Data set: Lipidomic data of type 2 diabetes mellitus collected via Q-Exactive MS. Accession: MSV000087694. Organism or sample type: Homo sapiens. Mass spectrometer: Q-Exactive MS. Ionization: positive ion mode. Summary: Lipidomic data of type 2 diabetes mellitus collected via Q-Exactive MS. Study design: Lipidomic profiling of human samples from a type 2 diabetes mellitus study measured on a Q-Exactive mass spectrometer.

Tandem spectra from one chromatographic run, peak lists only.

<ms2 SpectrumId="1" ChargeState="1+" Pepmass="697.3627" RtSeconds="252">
<mz>60.082 637.305 581.242 337.023 59.061 525.180 393.086 83.050 147.117 57.071 469.117 638.308 582.244 239.046</mz>
<ab>100 98 74 52 48 43 27 21 20 16 13 12 9 8</ab>
</ms2>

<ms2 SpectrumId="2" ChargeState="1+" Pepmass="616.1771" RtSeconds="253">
<mz>616.176 557.163 498.150 558.165 499.154 92.023 89.060 497.145 184.074 61.907 59.050 443.453 484.130</mz>
<ab>100 48 28 6 4 4 2 2 1 1 1 1 1</ab>
</ms2>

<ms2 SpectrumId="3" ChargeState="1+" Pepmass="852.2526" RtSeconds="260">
<mz>616.176 557.163 617.177 498.151 852.247 558.163 184.074</mz>
<ab>100 43 13 12 7 5 4</ab>
</ms2>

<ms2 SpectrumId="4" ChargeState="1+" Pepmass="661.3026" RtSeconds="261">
<mz>661.302 184.073 195.036 181.026 86.097 116.968 409.172 125.000 455.136 92.021 60.081 185.077 615.168 147.117</mz>
<ab>100 24 5 5 5 3 3 3 2 2 1 1 1 1</ab>
</ms2>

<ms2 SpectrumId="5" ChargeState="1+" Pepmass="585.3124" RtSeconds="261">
<mz>195.036 116.968 219.174 220.178 89.060 57.071 71.086</mz>
<ab>100 70 30 26 5 4 4</ab>
</ms2>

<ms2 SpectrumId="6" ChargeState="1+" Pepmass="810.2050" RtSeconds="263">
<mz>616.176 557.163 617.179 498.150 810.205 558.167 615.176</mz>
<ab>100 43 15 13 7 7 3</ab>
</ms2>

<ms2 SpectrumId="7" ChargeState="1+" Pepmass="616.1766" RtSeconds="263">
<mz>616.176 557.163 498.150 558.162 499.154 195.037 133.086 89.060 61.907 73.029 483.128 116.968 401.266 436.974</mz>
<ab>100 44 29 6 4 4 2 1 1 1 1 1 1 1</ab>
</ms2>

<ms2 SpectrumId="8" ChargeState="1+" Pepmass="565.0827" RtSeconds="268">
<mz>195.036 371.054 116.968 89.060 329.007 268.949 310.996 133.086 118.984 372.057 184.856 353.042 547.331 92.024</mz>
<ab>100 59 52 10 8 7 6 5 3 3 3 3 2 2</ab>
</ms2>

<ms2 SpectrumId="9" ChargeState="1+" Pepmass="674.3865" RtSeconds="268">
<mz>218.128 480.358 56.050 184.073 116.968 97.077 187.086 195.036 481.362 219.132 86.097 159.092 125.071 99.092</mz>
<ab>100 63 47 9 9 8 8 7 7 5 4 4 4 4</ab>
</ms2>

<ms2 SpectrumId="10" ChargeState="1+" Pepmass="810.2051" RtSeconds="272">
<mz>616.176 557.163 617.179 498.151 558.166 810.204 184.073 61.908</mz>
<ab>100 47 16 16 6 5 3 2</ab>
</ms2>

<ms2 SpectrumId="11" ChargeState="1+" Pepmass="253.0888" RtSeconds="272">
<mz>59.061 116.968 195.036 108.927 168.984 132.963 92.020 193.003 150.956 126.937</mz>
<ab>100 48 42 31 20 10 4 4 4 3</ab>
</ms2>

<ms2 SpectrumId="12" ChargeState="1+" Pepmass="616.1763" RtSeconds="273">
<mz>616.176 557.163 498.149 422.264 92.024 558.165 92.018 84.081 89.060 116.968 422.418 104.108 421.415 61.907</mz>
<ab>100 50 27 9 5 3 3 2 2 2 2 2 2 2</ab>
</ms2>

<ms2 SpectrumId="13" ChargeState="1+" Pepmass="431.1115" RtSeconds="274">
<mz>116.968 195.036 237.083 134.979 83.086 394.292 364.356 119.086 109.101 380.711</mz>
<ab>100 77 58 8 3 3 3 2 2 2</ab>
</ms2>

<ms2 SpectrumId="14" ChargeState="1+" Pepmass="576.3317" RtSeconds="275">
<mz>119.086 133.065 531.274 263.127 135.081 120.089 397.201 111.044 69.034 92.021 195.036 83.050</mz>
<ab>100 15 12 6 4 4 3 3 3 3 3 2</ab>
</ms2>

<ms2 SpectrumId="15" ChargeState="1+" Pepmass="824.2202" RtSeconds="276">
<mz>630.192 557.162 571.178 631.196 498.149 824.227 70.022 499.154 558.164 92.020</mz>
<ab>100 22 21 16 15 6 4 3 3 2</ab>
</ms2>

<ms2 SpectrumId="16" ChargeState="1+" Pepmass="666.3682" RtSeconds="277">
<mz>621.310 433.155 622.312 83.050 565.249 184.073 69.035 666.363 57.071 147.117 227.047 253.135</mz>
<ab>100 17 15 14 13 8 4 4 4 4 3 3</ab>
</ms2>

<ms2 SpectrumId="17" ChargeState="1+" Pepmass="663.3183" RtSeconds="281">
<mz>663.318 457.151 495.266 439.202 184.073 607.393 383.141 327.077 195.036 116.968 393.180 57.071 551.331 159.021</mz>
<ab>100 21 13 9 8 7 7 7 6 5 4 4 3 2</ab>
</ms2>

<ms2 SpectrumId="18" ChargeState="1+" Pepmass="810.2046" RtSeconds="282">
<mz>616.176 557.163 184.073 498.149 617.179 558.164 810.202 86.097</mz>
<ab>100 45 19 16 13 5 5 4</ab>
</ms2>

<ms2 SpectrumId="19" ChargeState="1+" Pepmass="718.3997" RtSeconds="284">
<mz>184.073 524.371 86.097 125.000 525.374 60.082 185.077</mz>
<ab>100 25 13 7 3 2 2</ab>
</ms2>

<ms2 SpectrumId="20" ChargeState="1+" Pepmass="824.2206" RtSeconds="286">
<mz>630.192 557.163 631.193 571.179 498.148 184.073 70.022 499.153 558.167 572.179 824.214 629.194</mz>
<ab>100 22 18 16 15 6 5 4 4 4 3 2</ab>
</ms2>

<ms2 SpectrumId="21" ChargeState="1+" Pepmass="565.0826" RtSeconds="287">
<mz>195.036 371.054 116.968 89.060 329.006 268.950 310.997 133.086 118.984 547.329 184.856 372.057 134.979 159.014</mz>
<ab>100 67 61 11 8 6 6 5 4 3 3 3 3 3</ab>
</ms2>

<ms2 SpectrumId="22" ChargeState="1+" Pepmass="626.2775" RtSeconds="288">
<mz>217.018 432.248 396.273 238.999 195.036</mz>
<ab>100 28 11 3 3</ab>
</ms2>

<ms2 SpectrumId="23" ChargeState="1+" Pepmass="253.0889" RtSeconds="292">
<mz>59.061 116.968 195.036 108.927 168.984 132.963 92.020 150.956 95.086 193.003 81.070</mz>
<ab>100 51 50 24 16 7 4 3 3 3 3</ab>
</ms2>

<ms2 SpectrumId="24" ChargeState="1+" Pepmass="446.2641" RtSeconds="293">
<mz>446.264 410.287 170.042 378.262 149.023 411.289 92.023 165.091 392.277 57.071 338.269 92.018 95.086 85.101</mz>
<ab>100 36 7 6 4 3 1 1 1 1 1 1 1 1</ab>
</ms2>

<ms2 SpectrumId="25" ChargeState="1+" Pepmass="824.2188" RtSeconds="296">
<mz>630.192 184.073 557.160 571.176 498.148 631.188 104.107 70.022 507.696 786.435 182.986 546.350 346.305 120.836</mz>
<ab>100 25 22 21 19 9 5 4 4 4 4 4 4 4</ab>
</ms2>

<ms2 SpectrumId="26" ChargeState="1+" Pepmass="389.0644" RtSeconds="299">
<mz>195.036 116.968 150.058 104.053 133.032 89.060 56.050 371.053 173.021 134.978 371.229</mz>
<ab>100 90 18 12 6 5 4 4 4 4 3</ab>
</ms2>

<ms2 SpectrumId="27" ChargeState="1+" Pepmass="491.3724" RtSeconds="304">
<mz>298.346 100.112 195.036 116.968 168.077 491.367 92.020 228.098 71.086 473.360</mz>
<ab>100 11 10 6 5 3 3 3 2 2</ab>
</ms2>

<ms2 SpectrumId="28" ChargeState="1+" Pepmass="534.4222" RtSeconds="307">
<mz>195.036 237.083 116.968 298.346 134.979 152.989 299.350 238.086 196.040 339.249</mz>
<ab>100 94 94 41 10 6 4 3 3 2</ab>
</ms2>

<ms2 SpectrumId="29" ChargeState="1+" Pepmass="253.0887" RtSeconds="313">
<mz>59.061 195.036 116.968 108.927 168.984 132.963 193.003 126.937 150.956 81.070</mz>
<ab>100 43 43 28 21 12 5 4 3 2</ab>
</ms2>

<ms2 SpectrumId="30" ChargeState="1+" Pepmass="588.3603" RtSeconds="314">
<mz>195.036 120.081 116.968 180.102 300.142 301.144 299.140 121.084 181.105 380.295 92.023 196.040 104.107 95.086</mz>
<ab>100 87 64 40 22 16 13 9 6 5 3 3 3 2</ab>
</ms2>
